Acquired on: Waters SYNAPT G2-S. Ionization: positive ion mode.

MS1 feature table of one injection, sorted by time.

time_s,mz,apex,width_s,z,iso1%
827,384.249,5.5e2,14,-,-
827,686.169,5.1e2,11,-,-
827,236.054,4.2e2,3,-,-
827,361.353,3.9e2,3,-,-
827,337.992,3.7e2,9,-,-
827,364.274,4.4e2,6,-,-
828,163.039,4.3e2,4,-,-
828,280.112,5.4e2,2,-,-
829,278.712,5.5e2,5,-,-
829,179.050,4.1e2,4,-,-
829,612.159,4.0e2,1,-,-
829,417.052,3.9e2,2,-,-
829,136.011,5.4e2,2,-,-
830,93.000,8.5e2,8,-,-
831,444.038,4.4e2,7,-,-
831,238.018,5.3e2,7,-,-
831,386.308,4.0e2,4,-,-
834,760.187,4.2e2,5,-,-
834,417.049,4.0e2,10,-,-
834,107.015,3.8e2,8,-,-
834,137.005,3.7e2,9,-,-
835,337.084,8.3e2,8,-,-
835,212.089,6.1e2,12,-,-
835,364.790,4.9e2,5,-,-
835,269.108,5.5e2,14,-,-
836,136.009,7.7e2,5,-,-
836,255.129,6.1e2,6,-,-
836,384.249,4.7e2,5,-,-
836,240.261,3.8e2,10,-,-
836,324.184,6.0e2,2,-,-
836,470.329,4.9e2,2,-,-
836,322.937,3.8e2,4,-,-
836,514.513,3.7e2,1,-,-
836,104.999,7.8e2,32,-,-
836,760.181,4.5e2,3,-,-
837,194.973,4.0e2,4,-,-
838,219.009,3.9e2,4,-,-
838,758.179,4.4e2,3,-,-
839,178.057,4.3e2,5,-,-
839,257.190,3.7e2,1,-,-
